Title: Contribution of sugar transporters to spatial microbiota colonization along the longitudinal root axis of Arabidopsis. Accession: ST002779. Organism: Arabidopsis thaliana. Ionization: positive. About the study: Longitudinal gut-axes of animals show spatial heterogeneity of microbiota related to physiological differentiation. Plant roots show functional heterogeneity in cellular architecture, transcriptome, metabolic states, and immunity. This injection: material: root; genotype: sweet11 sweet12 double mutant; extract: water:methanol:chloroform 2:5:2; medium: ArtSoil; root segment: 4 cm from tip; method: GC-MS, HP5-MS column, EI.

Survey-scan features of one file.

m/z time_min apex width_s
217.1 18.25 7.5e3 3
319.1 18.25 2.2e3 3
117.0 18.36 4.8e3 2
482.4 18.36 3.0e3 2
369.3 18.37 4.1e3 2
145.0 18.37 2.3e3 1
411.3 18.37 2.2e3 2
467.4 18.37 2.2e3 1
132.0 18.37 3.0e3 2
218.0 18.37 1.7e3 3
318.1 18.55 7.6e3 2
315.1 18.55 4.9e3 2
299.0 18.55 4.5e3 2
319.1 18.55 2.8e3 2
387.1 18.56 2.1e3 2
205.0 18.63 2.1e3 2
326.9 18.63 2.0e3 2
429.1 18.63 1.8e3 2
281.0 18.63 1.6e4 2
369.1 18.63 1.5e4 2
355.1 18.63 5.9e3 2
341.0 18.63 4.0e3 2
267.0 18.63 3.3e3 2
265.0 18.63 3.0e3 2
279.0 18.63 2.2e3 1
204.0 18.64 2.2e3 2
71.0 18.72 2.2e3 3
85.0 18.72 2.1e3 2
97.0 18.73 2.4e3 3
136.1 18.73 1.9e3 2
83.1 18.74 2.6e3 2
122.0 18.74 2.6e3 1
67.0 18.74 1.7e3 3
360.1 18.77 2.9e3 2
205.0 18.77 2.3e3 2
430.2 18.77 3.5e3 2
520.2 18.77 2.0e3 2
131.0 18.92 6.7e3 3
222.0 18.94 1.8e3 2
221.1 18.94 6.0e3 2
204.1 19.00 7.4e3 2
273.1 19.04 3.0e3 1
363.2 19.04 2.3e3 2
116.0 19.06 1.9e3 2
161.0 19.06 1.7e3 2
117.0 19.06 5.3e3 3
289.1 19.10 2.1e3 2
361.2 19.10 1.2e4 2
172.1 19.10 6.7e3 2
243.1 19.10 3.0e3 2
200.0 19.10 2.5e3 2
84.0 19.10 1.8e3 2
217.1 19.11 1.0e4 2
169.0 19.11 3.4e3 2
271.0 19.11 3.2e3 3
129.0 19.11 3.3e3 4
103.0 19.12 4.3e3 4
119.0 19.12 4.1e3 2
206.1 19.13 1.6e4 2
251.0 19.13 1.3e4 2
219.1 19.13 1.2e4 2
117.0 19.13 1.2e4 2
87.1 19.13 8.8e3 2
595.0 19.13 6.7e3 2
345.0 19.13 5.6e3 2
177.0 19.13 5.5e3 2
163.0 19.13 5.5e3 2
189.0 19.13 4.6e3 2
299.0 19.13 4.6e3 2
203.0 19.13 3.8e3 2
85.0 19.13 3.4e3 2
547.1 19.13 3.1e3 2
237.0 19.13 2.8e3 2
177.9 19.13 2.4e3 2
264.0 19.13 2.4e3 2
96.9 19.13 2.2e3 3
247.0 19.13 2.1e3 2
193.0 19.13 1.6e4 2
340.0 19.13 1.6e4 2
353.1 19.13 1.6e4 2
385.0 19.13 1.6e4 2
579.2 19.13 1.5e4 2
249.0 19.13 1.3e4 2
473.1 19.13 1.2e4 2
323.0 19.13 1.2e4 2
487.1 19.13 1.2e4 2
491.1 19.13 1.1e4 2
463.0 19.13 1.1e4 2
477.0 19.13 1.1e4 2
414.1 19.13 9.6e3 2
235.1 19.13 8.2e3 2
383.0 19.13 8.2e3 2
96.0 19.13 8.1e3 2
549.1 19.13 7.3e3 2
252.9 19.13 7.0e3 3
443.1 19.13 6.6e3 2
387.0 19.13 6.4e3 2
263.0 19.13 5.6e3 2
225.0 19.13 5.5e3 2
519.0 19.13 5.5e3 2
161.0 19.13 5.2e3 2
397.0 19.13 5.0e3 2
427.1 19.13 5.0e3 2
457.0 19.13 4.9e3 2
310.9 19.13 4.9e3 2
324.0 19.13 4.4e3 2
445.0 19.13 4.3e3 2
561.2 19.13 4.3e3 2
252.0 19.13 4.0e3 2
521.0 19.13 3.9e3 2
405.0 19.13 3.8e3 2
517.0 19.13 3.4e3 1
593.0 19.13 3.4e3 1
312.9 19.13 3.3e3 2
293.0 19.13 3.2e3 2
155.0 19.13 3.1e3 2
562.2 19.13 2.8e3 2
597.0 19.13 2.6e3 2
398.0 19.13 2.5e3 2
331.0 19.13 2.5e3 4
118.0 19.13 2.5e3 2
211.0 19.13 2.3e3 2
162.0 19.13 2.0e3 2
115.0 19.13 2.0e3 4
164.9 19.13 1.8e3 2
531.0 19.13 1.8e3 2
533.1 19.13 1.1e4 2
563.1 19.13 9.5e3 2
192.0 19.13 8.4e3 2
537.0 19.13 7.0e3 2
373.1 19.13 3.6e3 2
444.1 19.13 3.6e3 2
179.0 19.13 3.5e3 2
520.0 19.13 3.4e3 2
565.1 19.13 3.3e3 2
309.0 19.13 2.7e3 2
125.9 19.13 2.6e3 3
551.1 19.13 2.6e3 2
155.9 19.13 2.3e3 3
337.0 19.13 2.3e3 2
135.0 19.14 3.0e3 2
409.2 19.18 3.2e3 2
91.0 19.32 2.3e3 2
371.3 19.33 4.6e3 2
71.0 19.33 2.3e3 2
85.0 19.33 2.3e3 2
369.1 19.51 1.4e4 2
266.9 19.51 3.2e3 2
265.0 19.51 2.0e3 3
342.0 19.51 1.7e3 2
128.0 19.51 1.7e3 2
281.0 19.51 1.6e4 2
186.1 19.51 1.3e4 2
355.1 19.51 5.7e3 2
218.1 19.51 4.8e3 2
246.1 19.51 3.9e3 2
341.0 19.51 3.6e3 2
232.1 19.51 3.3e3 2
356.0 19.51 2.6e3 2
345.1 19.51 2.0e3 2
219.1 19.51 1.9e3 1
429.1 19.51 1.8e3 2
205.0 19.51 1.7e3 3
129.0 19.58 2.4e3 3
117.0 19.58 4.7e3 2
397.3 19.58 3.0e3 1
132.0 19.58 2.4e3 2
145.0 19.58 1.8e3 2
204.1 19.67 3.3e3 2
221.0 19.76 6.5e3 2
222.0 19.76 2.1e3 2
129.0 19.76 3.1e3 6
292.0 19.95 1.8e3 2
109.0 19.95 1.7e3 2
331.1 19.96 1.5e4 2
189.0 19.96 1.2e4 2
230.1 19.96 1.1e4 2
245.1 19.96 8.5e3 2
229.1 19.96 7.6e3 2
257.1 19.96 7.3e3 2
157.0 19.96 6.8e3 2
231.1 19.96 6.5e3 2
143.0 19.96 5.4e3 2
259.1 19.96 5.3e3 2
305.1 19.96 5.1e3 2
155.9 19.96 4.2e3 2
291.1 19.96 4.1e3 2
215.0 19.96 4.0e3 2
450.3 19.96 3.9e3 2
190.0 19.96 3.7e3 2
306.1 19.96 2.9e3 2
233.0 19.96 2.8e3 2
258.0 19.96 2.7e3 1
101.0 19.96 2.6e3 2
81.0 19.96 2.5e3 2
246.1 19.96 2.5e3 2
232.1 19.96 2.5e3 2
183.0 19.96 2.4e3 2
116.0 19.96 2.3e3 2
241.1 19.96 2.3e3 2
